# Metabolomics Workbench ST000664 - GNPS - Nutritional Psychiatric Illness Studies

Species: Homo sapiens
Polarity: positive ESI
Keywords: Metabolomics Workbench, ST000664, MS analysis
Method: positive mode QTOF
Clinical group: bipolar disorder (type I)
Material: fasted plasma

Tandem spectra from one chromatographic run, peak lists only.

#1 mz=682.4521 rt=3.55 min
{"ions": {"59.0643": 22,"496.2587": 4,"608.2531": 16,"619.4284": 7,"620.1329": 10,"637.3279": 20,"665.3859": 5,"665.4587": 5,"682.4491": 100}}

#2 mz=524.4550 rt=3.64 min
{"ions": {"89.0609": 5,"104.1084": 11,"124.9988": 4,"133.0880": 7,"177.1105": 5,"184.0732": 53,"283.1756": 7,"313.3118": 4,"341.3054": 5,"471.4163": 12,"489.4270": 8,"506.3583": 17,"507.4231": 77,"524.4495": 100}}

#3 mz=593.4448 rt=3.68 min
{"ions": {"89.0614": 3,"133.0852": 3,"177.1123": 4,"195.0364": 4,"277.2145": 2,"279.2289": 10,"280.2360": 4,"297.2417": 3,"404.3569": 2,"558.4578": 11,"575.4724": 5,"576.4659": 11,"584.9282": 15,"593.4426": 100}}

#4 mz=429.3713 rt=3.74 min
{"ions": {"59.0635": 23,"116.9687": 11,"165.0928": 100,"184.0715": 15,"195.0358": 32,"237.0943": 8,"309.2181": 7,"371.0549": 70,"383.3253": 8,"394.3691": 25,"394.3857": 4,"394.4019": 8,"402.0074": 10,"429.3668": 70}}

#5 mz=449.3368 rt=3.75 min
{"ions": {"59.0627": 83,"195.0345": 10,"255.0052": 2,"348.3146": 2,"431.3745": 4,"449.3357": 100}}

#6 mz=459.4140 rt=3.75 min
{"ions": {"59.0642": 100,"60.0662": 6,"195.0362": 14,"301.2061": 8,"323.2242": 48,"324.2170": 13,"324.2386": 9,"325.2388": 39,"341.2390": 18,"343.2351": 13,"441.3245": 10,"459.4185": 17}}

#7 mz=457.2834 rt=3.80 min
{"ions": {"59.0634": 4,"221.0813": 4,"250.9928": 3,"289.0966": 3,"314.9837": 5,"323.2263": 85,"337.2438": 22,"341.2330": 13,"345.1461": 6,"345.1671": 6,"396.9854": 15,"397.2644": 18,"401.2274": 27,"457.2844": 100}}

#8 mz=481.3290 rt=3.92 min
{"ions": {"169.0241": 5,"253.2539": 3,"256.9680": 3,"282.0548": 5,"315.0196": 3,"327.2900": 100,"420.9681": 3,"421.2719": 5,"428.3615": 3,"446.3701": 3,"463.3249": 12,"464.1490": 3,"464.3698": 4,"481.3318": 24}}

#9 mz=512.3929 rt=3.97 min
{"ions": {"327.2028": 31,"333.3056": 10,"361.3116": 9,"363.3259": 13,"379.3558": 86,"389.3246": 10,"389.3509": 13,"421.3008": 10,"421.3663": 100,"431.3592": 20,"449.3606": 43,"467.3696": 34,"477.3630": 41,"495.3711": 69}}

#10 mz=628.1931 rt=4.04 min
{"ions": {"207.0336": 5,"223.0642": 23,"241.0731": 4,"266.9995": 18,"281.0511": 19,"297.0824": 7,"341.0178": 17,"355.0703": 91,"371.1016": 100,"429.0872": 16,"445.1169": 26,"593.1574": 8,"611.1727": 6,"628.1925": 56}}

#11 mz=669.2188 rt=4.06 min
{"ions": {"59.0631": 24,"195.0339": 3,"279.1006": 2,"364.9261": 1,"370.3572": 1,"518.8719": 1,"547.2134": 1,"548.9579": 1,"563.0330": 1,"606.9564": 1,"609.2134": 1,"609.3353": 1,"652.3527": 1,"669.2209": 100}}

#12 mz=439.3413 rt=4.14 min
{"ions": {"133.0829": 14,"232.9656": 10,"239.1487": 29,"240.1504": 13,"274.9724": 12,"315.2988": 31,"333.3116": 24,"351.3206": 22,"361.3098": 14,"377.3488": 10,"378.9838": 18,"379.3293": 13,"422.3561": 12,"439.3348": 100}}

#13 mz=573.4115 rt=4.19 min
{"ions": {"59.0627": 83,"195.0231": 41,"195.0383": 96,"295.2287": 25,"379.3344": 57,"464.4097": 42,"467.0733": 10,"555.4560": 100,"556.4310": 57,"556.4810": 46}}

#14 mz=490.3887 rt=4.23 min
{"ions": {"69.0733": 4,"83.0895": 12,"100.1124": 100,"195.0378": 25,"196.0437": 4,"317.1061": 11,"432.4026": 30,"434.1646": 10}}

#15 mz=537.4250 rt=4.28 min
{"ions": {"59.0626": 22,"195.0376": 6,"281.0497": 1,"282.0530": 2,"327.9693": 1,"375.2923": 1,"417.1582": 1,"433.2555": 1,"461.3629": 1,"477.3188": 1,"479.3723": 1,"504.1048": 1,"520.1384": 1,"537.4248": 100}}

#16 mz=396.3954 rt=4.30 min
{"ions": {"57.0729": 4,"59.0624": 29,"71.0869": 4,"101.0600": 8,"113.1326": 4,"119.0697": 4,"149.0236": 100,"249.0724": 10,"261.1494": 13,"267.0848": 5,"277.0288": 4,"379.2113": 38,"379.3008": 5,"396.3941": 32}}

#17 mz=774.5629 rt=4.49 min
{"ions": {"184.0732": 20,"756.5522": 37,"774.5582": 100}}

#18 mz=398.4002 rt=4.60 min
{"ions": {"59.0631": 40,"60.0655": 8,"71.0877": 2,"97.1038": 3,"121.1003": 3,"128.1049": 5,"135.1146": 3,"149.1327": 5,"303.3047": 2,"321.3137": 16,"322.3063": 4,"338.3427": 100,"339.3461": 36,"398.4033": 19}}

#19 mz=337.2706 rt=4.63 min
{"ions": {"59.0637": 28,"107.0887": 4,"174.9202": 11,"201.0415": 9,"201.0515": 3,"214.9520": 3,"216.9507": 4,"237.0746": 3,"250.9873": 3,"277.0235": 16,"277.0328": 3,"279.0923": 100,"295.0423": 4,"321.3141": 6}}

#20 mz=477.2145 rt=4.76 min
{"ions": {"159.0775": 4,"193.0410": 4,"205.0424": 4,"213.1633": 4,"215.1410": 11,"223.0509": 17,"241.0595": 3,"243.1765": 4,"271.2035": 21,"279.1147": 33,"305.0319": 19,"335.1787": 54,"361.0961": 44,"417.1593": 100}}

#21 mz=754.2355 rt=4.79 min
{"ions": {"116.1097": 7,"134.0584": 4,"134.0829": 4,"134.1189": 5,"335.1777": 7,"509.1781": 11,"621.3079": 100,"622.3152": 28,"694.3707": 39,"695.2299": 4,"713.2098": 9,"713.2534": 13,"737.2477": 10,"754.2344": 54}}

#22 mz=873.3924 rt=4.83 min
{"ions": {"59.0627": 8,"195.0359": 26,"253.0889": 85,"622.3079": 2,"643.3055": 3,"679.3628": 100,"815.3397": 4,"873.3829": 9}}

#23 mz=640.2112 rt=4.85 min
{"ions": {"223.0516": 3,"279.1136": 2,"280.1177": 3,"336.1797": 3,"337.1826": 2,"454.1261": 5,"455.1283": 5,"509.1858": 3,"510.1877": 14,"511.1907": 24,"566.2493": 7,"567.2534": 21,"622.3133": 9,"623.3145": 100}}

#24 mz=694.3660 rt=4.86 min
{"ions": {"74.0976": 5,"184.0725": 10,"185.0764": 6,"271.2023": 5,"279.1169": 7,"335.1621": 3,"407.2563": 3,"453.1163": 5,"509.1824": 13,"565.2485": 19,"579.5328": 83,"621.3115": 100,"622.3184": 3,"694.3644": 21}}

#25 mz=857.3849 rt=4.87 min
{"ions": {"116.9669": 3,"195.0351": 24,"237.0815": 100,"857.3851": 45}}

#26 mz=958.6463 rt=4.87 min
{"ions": {"335.1798": 2,"338.3415": 13,"509.1848": 8,"565.2473": 8,"621.3084": 100,"958.6418": 41}}

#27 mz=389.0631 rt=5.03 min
{"ions": {"116.9681": 29,"134.9788": 4,"152.9890": 2,"195.0361": 100,"371.0539": 18,"389.0676": 8}}

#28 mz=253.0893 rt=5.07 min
{"ions": {"59.0628": 42,"88.9371": 4,"116.9681": 75,"134.9787": 6,"195.0356": 100,"253.0889": 11}}

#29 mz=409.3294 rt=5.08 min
{"ions": {"149.0178": 62,"150.0274": 72,"165.0910": 51,"177.0969": 42,"179.1039": 53,"251.1642": 67,"265.1702": 39,"289.2224": 36,"293.2133": 46,"321.2441": 38,"379.2588": 41,"391.3151": 84,"392.2143": 42,"392.2856": 100}}

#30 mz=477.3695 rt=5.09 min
{"ions": {"59.0628": 100,"361.1020": 8,"417.1535": 23,"417.3091": 23,"460.1812": 5,"460.2748": 29}}

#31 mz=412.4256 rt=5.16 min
{"ions": {"59.0621": 100,"100.1119": 5,"100.1200": 7,"148.8859": 22,"217.0187": 65,"218.0177": 45,"232.9823": 58,"233.0001": 8,"262.1653": 12,"292.9978": 37,"311.0111": 17,"352.0401": 7,"412.4225": 75}}

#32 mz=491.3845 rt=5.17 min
{"ions": {"59.0629": 82,"59.0841": 3,"195.0434": 11,"236.2383": 2,"491.3810": 100}}

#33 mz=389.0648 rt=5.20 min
{"ions": {"116.9676": 29,"134.9791": 4,"152.9896": 3,"195.0360": 100,"371.0538": 20,"389.0644": 8}}

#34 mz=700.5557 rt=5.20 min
{"ions": {"124.9970": 7,"184.0736": 98,"186.0789": 4,"515.4659": 9,"516.4492": 11,"516.4700": 12,"517.4656": 39,"640.4466": 28,"640.4805": 16,"641.4543": 100,"698.2668": 20}}

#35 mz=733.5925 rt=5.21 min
{"ions": {"184.0732": 34,"675.5440": 100,"733.5934": 17}}

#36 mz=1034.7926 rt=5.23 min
{"ions": {"514.4553": 8,"638.4554": 31,"639.4536": 3,"697.5250": 100,"698.5289": 4,"1034.7965": 42}}

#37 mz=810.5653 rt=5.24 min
{"ions": {"184.0731": 33,"616.1714": 3,"750.4752": 15,"751.4476": 2,"751.5098": 3,"752.5217": 100,"792.5845": 10}}

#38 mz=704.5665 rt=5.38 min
{"ions": {"124.9994": 1,"184.0730": 24,"185.0760": 10,"186.0777": 9,"187.0798": 1,"686.5564": 1,"701.5627": 1,"704.5665": 100}}

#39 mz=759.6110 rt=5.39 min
{"ions": {"184.0736": 29,"701.5584": 100,"759.6032": 16}}

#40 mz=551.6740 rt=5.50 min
{"ions": {"59.0625": 100,"59.0714": 15,"469.3205": 11}}

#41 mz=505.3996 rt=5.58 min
{"ions": {"59.0629": 62,"137.0641": 2,"505.4061": 100}}

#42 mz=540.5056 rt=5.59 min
{"ions": {"59.0630": 31,"89.0645": 3,"116.9640": 1,"133.0850": 7,"177.1133": 6,"195.0355": 12,"264.2598": 1,"327.2036": 33,"464.4366": 1,"464.4579": 1,"480.2328": 1,"523.3952": 6,"523.4283": 4,"540.4995": 100}}

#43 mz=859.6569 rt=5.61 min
{"ions": {"59.0619": 1,"184.0733": 11,"413.2593": 1,"625.5056": 1,"777.5443": 1,"799.5076": 1,"799.5413": 1,"801.5609": 1,"801.6281": 2,"841.6323": 1,"856.9031": 1,"859.6613": 100}}

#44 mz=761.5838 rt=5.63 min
{"ions": {"184.0742": 23,"185.0762": 4,"186.0753": 2,"308.2945": 5,"310.3087": 34,"337.2596": 2,"337.2816": 1,"578.4741": 2,"702.5372": 5,"703.5329": 4,"703.5667": 23,"726.5405": 5,"744.5408": 16,"761.5832": 100}}

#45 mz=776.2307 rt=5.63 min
{"ions": {"184.0729": 39,"266.9964": 13,"281.0515": 26,"341.0177": 14,"355.0673": 53,"371.1038": 42,"429.0806": 24,"445.1194": 32,"503.1059": 12,"519.1351": 11,"593.4496": 43,"717.4254": 10,"717.4526": 31,"776.2308": 100}}

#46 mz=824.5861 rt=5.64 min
{"ions": {"184.0735": 14,"185.0745": 1,"580.5495": 1,"711.5054": 1,"712.5392": 1,"752.5256": 1,"764.4846": 3,"765.4476": 1,"765.5633": 1,"766.5373": 27,"824.5775": 100}}

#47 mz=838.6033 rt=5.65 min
{"ions": {"184.0731": 13,"780.5511": 100,"838.6020": 19}}

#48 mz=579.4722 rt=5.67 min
{"ions": {"59.0628": 18,"191.1507": 1,"195.0381": 5,"385.3601": 9,"399.3552": 4,"417.3633": 7,"445.3607": 16,"445.3755": 24,"503.4097": 15,"526.4691": 7,"544.4720": 4,"562.4911": 8,"579.4705": 100}}

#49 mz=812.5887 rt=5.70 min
{"ions": {"184.0735": 13,"627.5291": 5,"754.5340": 100,"812.5937": 32}}

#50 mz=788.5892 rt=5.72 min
{"ions": {"184.0735": 16,"730.5366": 100,"788.5904": 27}}

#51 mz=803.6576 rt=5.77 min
{"ions": {"203.1437": 2,"219.1749": 100,"220.1782": 80,"221.1810": 20,"730.4709": 4,"744.4655": 3,"786.5330": 30}}

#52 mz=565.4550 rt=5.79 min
{"ions": {"59.0627": 6,"116.9679": 2,"195.0366": 23,"310.9923": 5,"329.0066": 10,"353.0431": 3,"371.0546": 100,"429.3742": 11,"489.3943": 24}}

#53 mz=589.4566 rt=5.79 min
{"ions": {"59.0636": 17,"161.1258": 3,"195.0342": 1,"395.0758": 7,"533.3441": 10,"572.4361": 5,"589.4611": 100}}

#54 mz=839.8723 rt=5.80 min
{"ions": {"184.0731": 10,"579.5279": 6,"780.5496": 7,"781.5556": 100}}

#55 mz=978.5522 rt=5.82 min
{"ions": {"116.9667": 8,"195.0357": 100,"737.5528": 2,"784.5841": 7,"784.6050": 2,"854.5577": 2,"978.5600": 57}}

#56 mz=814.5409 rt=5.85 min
{"ions": {"184.0733": 13,"756.5511": 100}}

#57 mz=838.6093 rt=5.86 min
{"ions": {"184.0732": 12,"780.5502": 100,"838.6046": 16}}

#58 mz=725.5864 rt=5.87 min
{"ions": {"502.4922": 2,"542.4894": 64,"666.4815": 100,"723.2239": 2}}

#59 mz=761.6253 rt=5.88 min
{"ions": {"184.0736": 30,"703.5731": 100,"761.6262": 14}}

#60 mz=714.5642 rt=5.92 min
{"ions": {"184.0736": 36,"542.4854": 21,"573.4833": 5,"666.4790": 36,"703.5724": 100,"704.5845": 5}}

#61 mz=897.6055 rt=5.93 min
{"ions": {"184.0731": 19,"703.5728": 100,"897.5993": 17}}

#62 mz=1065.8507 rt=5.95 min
{"ions": {"184.0733": 17,"542.4803": 4,"542.4982": 3,"666.4863": 20,"703.5720": 100,"704.5693": 3,"725.5530": 70,"726.5576": 3,"1065.8436": 25}}

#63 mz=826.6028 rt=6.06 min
{"ions": {"184.0736": 18,"768.5527": 100,"826.5931": 60}}

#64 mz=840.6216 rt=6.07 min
{"ions": {"184.0738": 12,"782.5669": 100,"840.6196": 16}}

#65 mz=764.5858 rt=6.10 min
{"ions": {"184.0741": 25,"337.2730": 3,"623.5015": 39,"706.5366": 100}}

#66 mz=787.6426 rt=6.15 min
{"ions": {"184.0729": 29,"727.5748": 7,"729.5880": 100}}

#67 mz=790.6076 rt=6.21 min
{"ions": {"184.0742": 18,"369.3528": 5,"732.5526": 100}}

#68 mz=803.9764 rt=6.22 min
{"ions": {"184.0740": 80,"185.0769": 7,"621.4833": 4,"745.4797": 4,"745.5500": 21,"782.5646": 97,"783.5707": 100,"784.5764": 31}}

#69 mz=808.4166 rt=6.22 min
{"ions": {"125.0008": 5,"184.0741": 100,"185.0771": 38,"186.0785": 15,"805.9781": 9}}

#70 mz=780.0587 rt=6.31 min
{"ions": {"184.0735": 56,"185.0763": 7,"597.4836": 6,"721.4777": 7,"758.5692": 67,"759.5728": 100,"760.5746": 50,"761.5812": 2}}

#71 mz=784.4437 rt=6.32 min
{"ions": {"124.9998": 4,"184.0733": 100,"185.0764": 41,"186.0779": 17,"782.0520": 8}}

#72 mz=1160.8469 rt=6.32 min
{"ions": {"184.0728": 16,"621.4875": 2,"721.4726": 4,"758.5688": 100,"759.5705": 27,"770.5802": 5,"780.5505": 69,"781.5563": 31,"782.5657": 83,"783.5704": 13,"804.5532": 39,"805.5491": 20,"806.5701": 6,"1160.8392": 35}}

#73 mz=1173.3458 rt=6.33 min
{"ions": {"184.0725": 11,"758.5669": 41,"759.5708": 11,"780.5508": 20,"781.5532": 11,"782.5674": 100,"783.5720": 16,"804.5533": 14,"805.5311": 5,"805.5615": 9,"806.5644": 35,"808.5873": 3,"830.5678": 5,"1173.3378": 15}}

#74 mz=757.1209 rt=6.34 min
{"ions": {"86.0981": 2,"125.0011": 7,"184.0736": 100,"185.0751": 10,"458.2307": 3}}

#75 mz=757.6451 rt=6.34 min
{"ions": {"125.0012": 3,"184.0731": 100,"185.0786": 2,"756.1169": 3}}

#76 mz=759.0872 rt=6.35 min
{"ions": {"86.0980": 5,"125.0004": 10,"184.0731": 100,"184.9627": 4,"185.0757": 15,"496.3394": 3,"756.1332": 5,"757.1328": 4}}

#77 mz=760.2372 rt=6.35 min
{"ions": {"86.0979": 3,"125.0000": 6,"184.0732": 100,"185.0760": 40,"186.0775": 15,"758.1293": 6}}

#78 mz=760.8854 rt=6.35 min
{"ions": {"86.0979": 3,"125.0001": 7,"184.0732": 100,"185.0760": 58,"186.0777": 32,"497.3413": 3,"758.1292": 13}}

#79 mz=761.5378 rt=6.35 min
{"ions": {"125.0003": 3,"184.0735": 100,"185.0766": 51,"186.0781": 38,"187.0805": 5,"759.1312": 5}}

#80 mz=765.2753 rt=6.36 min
{"ions": {"184.0738": 3,"579.5355": 17,"580.5371": 13,"623.5071": 13,"624.5057": 100}}

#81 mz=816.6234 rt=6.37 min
{"ions": {"184.0738": 15,"758.5675": 100,"816.6218": 13}}

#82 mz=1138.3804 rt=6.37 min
{"ions": {"184.0733": 11,"758.5685": 100,"759.5717": 89,"760.5739": 27}}

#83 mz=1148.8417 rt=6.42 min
{"ions": {"184.0730": 10,"597.4869": 4,"721.4749": 8,"722.4826": 3,"746.5671": 3,"758.5652": 100,"759.5709": 29,"760.5739": 3,"780.5486": 79,"781.5526": 37,"782.5662": 19,"1148.8389": 28}}

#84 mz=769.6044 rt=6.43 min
{"ions": {"184.0733": 5,"579.5342": 11,"580.5377": 100,"721.4789": 2,"752.5488": 8,"758.5684": 15,"759.5719": 2}}

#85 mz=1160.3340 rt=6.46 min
{"ions": {"184.0713": 18,"721.4756": 10,"746.5419": 7,"746.5735": 18,"758.5652": 100,"759.5730": 20,"780.5508": 70,"781.5490": 19,"782.5670": 52,"783.5635": 8,"784.5810": 24,"785.5849": 9,"804.5558": 35,"1160.3356": 65}}

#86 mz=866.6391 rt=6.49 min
{"ions": {"184.0735": 11,"808.5836": 100,"866.6378": 15}}

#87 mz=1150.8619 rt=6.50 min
{"ions": {"184.0726": 11,"758.5682": 100,"759.5714": 52,"760.5712": 3,"784.5822": 52,"785.5877": 27}}

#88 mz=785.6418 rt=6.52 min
{"ions": {"86.0977": 4,"125.0002": 9,"184.0729": 100,"184.8495": 2,"184.9626": 6,"185.0756": 39,"523.3569": 3,"602.5184": 3,"783.0637": 21}}

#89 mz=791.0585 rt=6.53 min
{"ions": {"124.9996": 3,"184.0728": 100,"185.0756": 6,"550.3245": 3,"605.5479": 19,"606.5502": 15,"649.5199": 7,"650.5178": 7,"758.5630": 5,"782.5632": 4,"784.5803": 2,"785.5843": 6,"791.0491": 24}}

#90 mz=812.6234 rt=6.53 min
{"ions": {"184.0729": 81,"185.0761": 17,"186.0773": 15,"341.3050": 8,"627.5304": 100,"629.4885": 3,"753.4814": 12,"754.5604": 5,"784.5829": 4,"785.5873": 5}}

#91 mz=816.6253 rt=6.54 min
{"ions": {"184.0731": 18,"758.5665": 100,"808.5840": 3}}
